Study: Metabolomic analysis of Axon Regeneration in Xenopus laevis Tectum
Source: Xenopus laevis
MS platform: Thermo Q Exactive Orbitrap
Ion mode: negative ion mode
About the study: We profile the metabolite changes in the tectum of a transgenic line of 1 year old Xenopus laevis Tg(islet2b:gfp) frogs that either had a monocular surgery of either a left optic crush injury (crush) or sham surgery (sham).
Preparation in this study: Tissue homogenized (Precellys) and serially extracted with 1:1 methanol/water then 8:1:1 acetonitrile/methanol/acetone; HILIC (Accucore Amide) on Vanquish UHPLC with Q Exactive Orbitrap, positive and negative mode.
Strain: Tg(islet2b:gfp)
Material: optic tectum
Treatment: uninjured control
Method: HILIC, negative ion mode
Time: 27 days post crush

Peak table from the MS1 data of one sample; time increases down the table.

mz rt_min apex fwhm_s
172.0912 0.88 5.5e3 7
199.7994 0.88 5.4e3 9
222.0802 0.88 5.2e3 8
128.8771 0.88 4.3e3 7
387.0784 0.88 4.1e3 16
229.7909 0.88 4.1e3 17
139.8960 0.88 3.5e3 27
248.8026 0.88 3.5e3 16
233.8274 0.88 3.5e3 16
368.0844 0.88 3.4e3 18
181.8993 0.88 3.2e3 9
159.8780 0.88 3.2e3 10
145.9409 0.88 3.2e3 9
161.8751 0.88 3.1e3 8
194.9239 0.88 2.9e3 9
348.0105 0.88 2.7e3 10
279.0561 0.88 2.7e3 12
144.9638 0.88 2.7e3 16
178.9037 0.88 2.6e3 5
119.9460 0.88 2.4e3 12
316.8015 0.88 2.4e3 13
256.8222 0.88 2.3e3 8
141.8942 0.88 2.2e3 19
222.8112 0.90 5.6e3 10
506.7081 0.90 5.0e3 10
160.8378 0.90 4.6e3 5
87.0022 0.90 2.8e3 15
315.7343 0.90 2.6e3 10
288.0878 0.92 3.5e3 7
415.6474 0.92 2.4e3 21
194.9882 0.94 1.4e4 14
246.8051 0.94 1.2e4 13
125.8992 0.94 9.2e3 16
232.7639 0.94 8.2e3 10
185.8652 0.94 6.4e3 8
172.0916 0.94 4.8e3 6
199.8094 0.94 4.3e3 13
267.7483 0.94 4.1e3 10
224.8268 0.94 4.1e3 9
180.8117 0.94 4.0e3 9
253.7728 0.94 2.8e3 7
236.7589 0.94 2.5e3 29
121.0104 0.94 2.3e3 15
257.8194 0.95 5.0e4 9
255.8223 0.95 4.7e4 9
164.0041 0.95 4.4e4 4
68.9945 0.95 3.5e4 19
186.0015 0.95 3.0e4 7
137.0082 0.95 2.0e4 4
177.8649 0.95 2.0e4 8
93.0067 0.95 1.7e4 9
218.8169 0.95 1.6e4 12
220.8141 0.95 1.5e4 12
176.8167 0.95 1.5e4 10
244.8069 0.95 1.3e4 13
314.1127 0.95 1.1e4 10
102.9557 0.95 9.9e3 4
197.8036 0.95 9.8e3 5
422.2307 0.95 9.3e3 17
169.8733 0.95 9.3e3 8
190.0036 0.95 7.9e3 16
238.8582 0.95 7.2e3 10
163.8462 0.95 6.7e3 7
310.7336 0.95 5.9e3 12
314.7293 0.95 5.9e3 20
118.0135 0.95 4.5e3 9
197.8137 0.95 4.4e3 25
222.8297 0.95 3.8e3 12
332.1232 0.95 3.2e3 7
400.9099 0.95 2.8e3 6
212.8819 0.95 2.7e3 13
452.9235 0.95 2.6e3 6
87.7176 0.95 2.5e3 13
146.9651 0.95 2.2e3 12
181.8602 0.97 4.8e3 5
329.1317 0.97 3.5e3 17
144.9909 0.99 1.7e4 12
312.7316 0.99 7.7e3 21
789.3993 1.02 2.6e3 5
107.9927 1.06 1.1e4 10
170.8702 1.11 4.8e4 8
68.9945 1.11 4.6e4 7
259.8165 1.11 4.4e4 4
157.8716 1.11 4.3e4 14
148.0065 1.11 4.1e4 7
209.8335 1.11 4.1e4 8
180.8991 1.11 3.6e4 7
180.9725 1.11 3.4e4 8
172.8672 1.11 3.2e4 4
191.0000 1.11 3.2e4 7
135.9701 1.11 3.1e4 6
186.1032 1.11 2.3e4 4
248.9606 1.11 2.3e4 7
224.8034 1.11 2.3e4 5
300.0969 1.11 2.1e4 14
137.0082 1.11 2.0e4 3
441.6817 1.11 1.9e4 8
159.8686 1.11 1.8e4 5
191.8547 1.11 1.6e4 4
220.8141 1.11 1.6e4 9
189.9310 1.11 1.6e4 5
231.9316 1.11 1.5e4 8
146.9378 1.11 1.5e4 4
256.0497 1.11 1.3e4 12
182.8961 1.11 1.3e4 8
443.6787 1.11 1.2e4 7
185.8652 1.11 1.2e4 4
179.9022 1.11 1.1e4 7
126.8800 1.11 1.1e4 4
241.7578 1.11 1.1e4 6
316.9482 1.11 1.1e4 6
173.0844 1.11 1.0e4 12
159.8444 1.11 1.0e4 6
253.8270 1.11 8.3e3 5
238.8582 1.11 8.2e3 7
129.9748 1.11 8.2e3 9
264.9348 1.11 8.1e3 8
192.9284 1.11 8.0e3 4
258.8193 1.11 7.9e3 4
163.8462 1.11 7.8e3 4
256.8221 1.11 7.7e3 6
437.6878 1.11 7.7e3 6
161.8491 1.11 7.4e3 5
248.8872 1.11 7.4e3 8
226.9783 1.11 7.3e3 15
177.8441 1.11 7.2e3 4
141.8671 1.11 6.9e3 4
239.7603 1.11 6.8e3 6
321.1030 1.11 6.7e3 5
265.8512 1.11 6.6e3 4
179.8415 1.11 6.6e3 6
240.8553 1.11 6.6e3 5
267.8484 1.11 6.3e3 4
225.8972 1.11 6.3e3 6
203.8440 1.11 6.3e3 13
171.8704 1.11 6.2e3 14
119.9459 1.11 5.9e3 6
162.8343 1.11 5.6e3 6
157.8623 1.11 5.6e3 6
245.9474 1.11 5.4e3 7
181.8368 1.11 5.3e3 5
180.8115 1.11 4.9e3 4
179.8397 1.11 4.9e3 7
222.8112 1.11 4.9e3 13
156.0559 1.11 4.9e3 5
183.8477 1.11 4.8e3 5
174.8643 1.11 4.5e3 5
261.8135 1.11 4.4e3 4
115.0026 1.11 4.3e3 7
286.0896 1.11 4.2e3 10
128.8771 1.11 4.2e3 5
288.0879 1.11 4.1e3 4
126.9040 1.11 3.9e3 6
168.8748 1.11 3.9e3 4
118.9297 1.11 3.7e3 7
413.6504 1.11 3.5e3 12
161.8750 1.11 3.5e3 6
182.8995 1.11 3.4e3 6
400.9098 1.11 3.1e3 7
249.9424 1.11 3.1e3 9
221.8423 1.11 3.1e3 4
411.6533 1.11 3.0e3 9
238.9317 1.11 2.8e3 9
224.0773 1.11 2.7e3 12
273.8274 1.11 2.6e3 21
165.8433 1.11 2.3e3 4
250.8843 1.11 2.3e3 24
237.8613 1.11 2.1e3 22
138.8592 1.13 5.2e4 9
186.0015 1.13 2.8e4 12
116.9275 1.13 7.3e3 6
287.0784 1.13 6.6e3 7
196.9466 1.13 6.5e3 12
445.6757 1.13 4.4e3 13
211.8306 1.13 4.4e3 8
144.9225 1.13 4.0e3 14
102.9557 1.16 7.3e3 9
107.9927 1.18 2.2e4 4
142.8957 1.18 1.8e4 5
92.9268 1.18 3.3e3 10
159.8686 1.20 1.2e4 6
288.0877 1.20 2.5e3 5
194.9882 1.22 1.3e4 8
105.9593 1.22 1.2e4 5
84.9894 1.22 1.2e4 5
224.9826 1.22 1.0e4 5
138.8592 1.23 5.1e4 5
352.0730 1.23 2.8e4 5
68.9944 1.23 2.6e4 7
158.8459 1.23 2.2e4 7
159.8779 1.23 4.8e3 13
172.0830 1.23 3.3e3 9
267.7483 1.25 2.2e3 7
142.8957 1.27 1.6e4 4
379.2088 1.27 3.3e3 15
190.9280 1.32 3.2e4 9
93.0067 1.32 2.6e4 6
142.8957 1.32 2.4e4 8
102.9556 1.32 1.2e4 4
98.9056 1.32 6.8e3 20
